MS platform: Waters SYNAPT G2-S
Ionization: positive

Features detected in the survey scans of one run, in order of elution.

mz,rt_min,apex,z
269.111,5.83,1.8e3,-
317.122,5.83,7.0e2,-
285.084,5.83,5.9e2,-
252.065,5.83,5.9e2,-
158.117,5.83,5.4e2,-
126.054,5.83,5.0e2,-
279.170,5.85,1.8e3,-
220.069,5.85,1.5e3,-
186.106,5.85,1.4e3,-
227.102,5.85,7.5e2,-
214.118,5.85,6.9e2,-
310.175,5.85,6.3e2,-
309.181,5.85,6.3e2,-
227.138,5.85,6.2e2,-
761.216,5.85,5.7e2,-
297.144,5.85,5.6e2,-
487.508,5.85,4.9e2,-
180.076,5.87,1.9e3,-
195.112,5.87,8.0e2,-
178.086,5.87,5.1e2,-
187.045,5.92,1.3e3,-
181.037,5.92,1.2e3,-
203.019,5.92,6.7e2,-
241.049,5.92,5.2e2,-
240.053,5.95,1.3e3,-
307.099,5.95,7.9e2,-
282.181,5.96,8.2e2,-
104.070,5.96,7.8e2,-
196.097,5.96,7.5e2,-
125.071,5.96,7.4e2,-
147.092,5.96,7.0e2,-
398.024,5.98,1.4e3,1
252.160,5.98,6.6e2,-
230.114,5.98,5.1e2,-
307.064,5.98,5.0e2,-
269.160,5.98,4.9e2,-
382.050,6.00,1.5e3,1
153.040,6.00,1.5e3,-
239.139,6.00,7.4e2,-
136.014,6.00,7.1e2,-
413.999,6.00,6.6e2,-
719.128,6.00,6.3e2,-
120.011,6.00,5.7e2,-
185.092,6.00,5.0e2,-
204.134,6.02,2.4e3,1
200.103,6.02,2.4e3,-
200.011,6.02,2.2e3,-
127.050,6.02,1.3e3,-
697.147,6.02,1.1e3,1
214.119,6.02,1.1e3,-
413.122,6.02,1.1e3,1
303.111,6.02,8.8e2,-
323.111,6.02,7.7e2,-
114.055,6.02,7.2e2,-
182.092,6.02,6.1e2,-
238.074,6.03,1.5e3,1
159.029,6.03,1.3e3,-
144.044,6.03,1.2e3,-
280.165,6.03,1.1e3,1
242.113,6.03,8.3e2,-
116.049,6.03,7.7e2,-
307.137,6.03,6.7e2,1
192.123,6.03,6.6e2,-
272.075,6.03,6.3e2,-
610.188,6.03,5.0e2,-
199.107,6.05,1.1e3,-
180.113,6.05,8.4e2,-
245.149,6.05,8.2e2,-
192.068,6.05,7.7e2,-
243.144,6.05,6.6e2,-
211.107,6.05,5.2e2,-
256.069,6.07,2.6e3,-
497.149,6.07,5.1e2,1
290.150,6.08,1.4e3,1
159.076,6.08,1.1e3,-
309.144,6.08,9.5e2,-
256.165,6.08,9.5e2,1
197.053,6.08,9.4e2,-
833.240,6.08,9.3e2,-
481.177,6.08,5.9e2,-
216.029,6.08,4.9e2,-
144.114,6.10,1.6e3,-
169.133,6.10,8.7e2,-
134.081,6.10,7.4e2,-
116.070,6.10,6.5e2,-
114.066,6.10,6.3e2,-
263.139,6.10,5.4e2,-
152.032,6.10,5.4e2,-
129.066,6.12,1.5e3,-
155.043,6.12,1.2e3,-
209.128,6.12,9.4e2,-
686.200,6.12,9.1e2,1
236.127,6.12,5.2e2,-
275.159,6.14,1.4e3,1
212.103,6.14,9.2e2,-
203.139,6.14,8.3e2,-
216.123,6.14,6.9e2,-
225.134,6.14,6.4e2,-
211.119,6.14,5.4e2,-
311.037,6.15,2.5e3,1
758.220,6.15,2.3e3,-
327.011,6.15,1.6e3,1
265.129,6.15,1.3e3,-
541.271,6.15,1.1e3,1
348.992,6.15,9.0e2,-
168.113,6.15,6.7e2,-
126.055,6.15,5.6e2,-
315.084,6.15,5.2e2,-
333.018,6.15,5.1e2,-
255.145,6.17,2.0e3,-
437.155,6.17,9.7e2,-
135.005,6.17,8.8e2,-
223.118,6.17,8.5e2,-
213.123,6.17,7.5e2,-
272.113,6.17,7.2e2,-
459.136,6.17,6.9e2,-
282.145,6.17,6.7e2,-
266.149,6.17,6.5e2,-
252.159,6.17,5.6e2,-
210.112,6.17,5.4e2,-
229.118,6.17,5.4e2,-
184.109,6.17,5.2e2,-
299.109,6.17,5.0e2,-
230.113,6.19,1.7e3,1
112.087,6.19,1.3e3,-
186.112,6.19,9.4e2,-
178.098,6.19,8.2e2,-
138.055,6.19,6.2e2,-
267.133,6.19,5.4e2,-
397.148,6.22,2.4e3,-
381.173,6.22,1.8e3,1
759.220,6.22,1.6e3,1
832.239,6.22,1.3e3,-
383.094,6.22,1.3e3,1
256.118,6.22,1.3e3,-
399.066,6.22,1.2e3,-
834.238,6.22,1.1e3,1
308.160,6.22,1.0e3,-
475.110,6.22,9.9e2,-
292.165,6.22,8.3e2,-
277.118,6.22,7.6e2,-
239.102,6.22,7.3e2,-
254.101,6.22,7.0e2,-
257.123,6.22,6.9e2,-
359.191,6.22,5.4e2,-
401.120,6.22,5.4e2,-
297.144,6.23,2.6e3,-
189.123,6.23,2.5e3,-
290.123,6.23,1.8e3,-
684.201,6.23,1.8e3,-
158.117,6.23,1.7e3,-
241.129,6.23,1.5e3,-
760.218,6.23,1.1e3,-
200.092,6.23,7.6e2,-
302.117,6.23,7.6e2,-
221.129,6.23,6.8e2,-
227.139,6.23,6.3e2,-
142.086,6.23,6.2e2,-
251.138,6.25,2.2e3,-
269.124,6.25,2.1e3,1
239.139,6.25,1.7e3,1
134.096,6.25,1.7e3,-
359.036,6.25,1.4e3,-
305.111,6.25,1.3e3,-
486.502,6.25,1.2e3,1
351.068,6.25,1.2e3,-
202.070,6.25,7.6e2,-
197.128,6.25,7.0e2,-
156.077,6.25,5.4e2,-
365.063,6.25,5.4e2,-
268.165,6.25,5.4e2,-
167.031,6.25,5.2e2,-
140.081,6.25,5.2e2,-
281.150,6.25,5.1e2,-
173.092,6.27,1.9e3,1
145.049,6.27,1.5e3,-
381.018,6.27,9.6e2,-
335.094,6.27,9.4e2,-
347.070,6.27,8.1e2,-
365.045,6.27,7.0e2,-
144.065,6.27,6.0e2,-
323.073,6.27,5.7e2,-
363.043,6.27,5.5e2,-
165.055,6.27,5.0e2,-
204.068,6.28,1.3e3,1
307.099,6.28,1.2e3,-
132.065,6.28,7.2e2,-
303.112,6.28,6.1e2,-
221.127,6.28,6.1e2,-
686.194,6.28,5.0e2,-
127.039,6.28,5.0e2,-
125.021,6.28,4.9e2,-
162.462,6.32,5.0e2,-
323.217,6.34,1.0e3,-
170.033,6.34,5.6e2,-
136.048,6.35,9.2e2,-
154.134,6.35,9.1e2,-
114.066,6.37,1.2e3,-
346.054,6.37,8.6e2,-
263.146,6.39,1.4e3,-
143.034,6.39,8.6e2,-
174.124,6.39,5.5e2,-
203.139,6.40,2.4e3,1
244.128,6.40,1.9e3,-
152.056,6.40,1.7e3,-
264.159,6.40,1.6e3,1
100.076,6.40,1.1e3,-
198.124,6.40,9.3e2,1
132.101,6.40,5.2e2,-
310.176,6.42,1.3e3,-
118.086,6.42,9.5e2,-
152.071,6.42,8.5e2,-
226.107,6.42,6.4e2,1
168.065,6.44,2.3e3,1
169.036,6.44,1.7e3,-
320.161,6.44,8.1e2,-
267.133,6.44,6.2e2,-
181.097,6.44,5.3e2,-
184.060,6.44,5.2e2,1
266.150,6.46,2.6e3,-
281.098,6.46,1.5e3,-
395.096,6.46,9.5e2,1
265.155,6.46,9.4e2,-
109.076,6.46,9.1e2,-
143.082,6.46,9.1e2,-
192.123,6.46,9.0e2,-
365.125,6.46,8.3e2,-
159.045,6.46,7.9e2,-
322.142,6.46,7.7e2,-
308.160,6.46,7.5e2,-
515.537,6.46,7.4e2,1
295.165,6.46,6.8e2,-
213.123,6.46,6.4e2,-
188.164,6.46,5.6e2,-
130.086,6.46,5.4e2,-
254.102,6.46,4.9e2,-
217.154,6.48,1.1e3,-
282.144,6.48,6.4e2,-
131.050,6.48,5.5e2,-
382.109,6.50,1.3e3,1
156.065,6.50,1.0e3,-
203.102,6.50,6.6e2,-
297.732,6.52,5.1e2,-
279.133,6.54,2.7e3,1
180.102,6.54,1.8e3,-
211.143,6.54,1.4e3,1
243.144,6.54,1.2e3,-
271.059,6.54,1.1e3,1
221.128,6.54,7.8e2,-
146.081,6.54,6.8e2,-
283.140,6.54,6.0e2,-
834.243,6.54,5.7e2,-
126.055,6.55,2.7e3,1
128.070,6.55,9.0e2,-
304.103,6.55,8.4e2,-
159.076,6.55,8.0e2,-
297.701,6.55,7.9e2,-
251.139,6.57,1.8e3,1
447.090,6.57,1.6e3,1
144.113,6.57,1.1e3,-
297.676,6.57,6.1e2,2
101.034,6.57,5.8e2,-
297.762,6.57,5.2e2,-
167.070,6.59,1.3e3,-
378.138,6.60,6.3e2,-
157.097,6.60,5.3e2,-
112.076,6.62,7.5e2,-
344.206,6.64,2.6e3,1
104.070,6.64,2.5e3,1
175.108,6.64,8.5e2,-
238.144,6.64,7.6e2,-
228.068,6.64,7.2e2,-
245.113,6.64,5.9e2,-
612.188,6.64,5.6e2,-
111.055,6.66,1.2e3,-
310.175,6.66,7.8e2,1
257.080,6.66,7.3e2,-
196.097,6.66,6.2e2,-
271.141,6.66,6.0e2,-
376.148,6.66,5.3e2,-
332.133,6.67,1.3e3,1
143.034,6.67,8.9e2,-
281.149,6.67,7.2e2,-
346.222,6.69,2.7e3,1
316.212,6.69,2.1e3,1
180.086,6.69,8.7e2,-
123.055,6.69,5.8e2,-
273.108,6.71,2.4e3,1
141.066,6.71,2.2e3,-
273.181,6.71,1.9e3,-
315.165,6.71,1.2e3,-
230.113,6.71,9.9e2,-
134.081,6.71,9.5e2,-
761.218,6.71,7.4e2,-
208.096,6.71,6.2e2,-
360.201,6.71,5.8e2,-
170.081,6.71,5.7e2,-
286.176,6.72,1.7e3,-
138.091,6.72,5.2e2,-
163.060,6.75,2.6e3,-
270.063,6.75,2.5e3,1
142.086,6.75,1.7e3,-
295.164,6.75,1.6e3,1
325.112,6.75,1.4e3,1
281.112,6.75,1.3e3,-
686.198,6.75,1.2e3,-
252.053,6.75,1.1e3,-
289.091,6.75,1.0e3,-
296.161,6.75,7.8e2,-
508.272,6.75,7.3e2,-
260.124,6.75,7.3e2,1
380.153,6.75,6.6e2,-
247.165,6.77,1.5e3,-
298.092,6.77,1.3e3,-
319.186,6.77,6.7e2,-
235.108,6.77,5.3e2,-
122.060,6.77,5.0e2,-
344.206,6.79,2.5e3,-
258.097,6.79,2.2e3,1
358.196,6.79,1.1e3,-
152.037,6.79,8.9e2,-
269.124,6.79,6.3e2,-
251.139,6.80,2.4e3,1
323.159,6.80,2.1e3,1
213.123,6.80,1.1e3,1
195.076,6.80,8.3e2,-
147.076,6.80,7.7e2,-
196.108,6.80,7.6e2,-
283.140,6.80,7.0e2,-
259.138,6.80,6.3e2,-
185.128,6.80,6.2e2,-
247.057,6.80,5.4e2,-
281.149,6.82,9.3e2,-
162.054,6.82,9.1e2,-
302.086,6.82,8.7e2,-
282.154,6.82,8.7e2,-
156.065,6.82,7.2e2,-
143.081,6.82,6.7e2,-
193.097,6.82,5.3e2,-
317.080,6.82,5.1e2,-
231.144,6.84,2.0e3,-
178.950,6.84,1.4e3,-
182.081,6.84,1.0e3,-
112.076,6.84,7.8e2,-
293.149,6.84,6.1e2,-
611.183,6.84,5.3e2,-
372.127,6.84,5.1e2,-
156.077,6.84,5.1e2,-
254.102,6.86,2.0e3,-
219.047,6.86,1.2e3,-
428.189,6.86,1.2e3,-
316.103,6.86,6.1e2,-
182.092,6.86,5.7e2,-
172.097,6.86,5.6e2,-
245.149,6.86,5.1e2,-
305.160,6.87,2.0e3,1
176.127,6.87,1.4e3,-
217.155,6.87,1.2e3,-
191.048,6.87,8.4e2,-
287.069,6.87,6.5e2,-
118.086,6.87,6.0e2,-
180.065,6.87,5.7e2,-
410.103,6.89,2.7e3,1
341.170,6.89,2.6e3,-
224.127,6.89,2.1e3,1
230.113,6.89,1.7e3,1
307.077,6.89,1.6e3,1
196.096,6.89,1.5e3,-
116.070,6.89,1.4e3,1
362.101,6.89,8.0e2,-
138.055,6.89,7.4e2,-
239.052,6.89,5.3e2,-
175.119,6.91,1.7e3,-
101.059,6.91,1.6e3,-
247.164,6.91,1.5e3,-
158.092,6.91,1.3e3,-
100.076,6.91,1.2e3,-
113.071,6.91,1.1e3,-
342.190,6.91,9.5e2,-
199.119,6.91,7.9e2,-
112.087,6.91,5.5e2,-
326.170,6.91,4.9e2,-
157.097,6.92,2.3e3,-
276.155,6.92,1.4e3,-
247.128,6.92,1.3e3,-
201.123,6.92,1.2e3,-
115.086,6.92,9.5e2,-
291.145,6.94,1.9e3,1
326.182,6.94,6.4e2,-
281.074,6.94,5.8e2,-
340.186,6.94,5.6e2,-
166.053,6.96,1.5e3,-
175.107,6.96,5.5e2,-
149.026,6.98,2.3e3,1
182.081,6.98,1.4e3,-
213.135,6.98,9.1e2,-
188.035,6.98,6.8e2,-
189.122,6.98,5.6e2,-
345.091,6.98,5.0e2,-
547.104,6.99,2.7e3,1
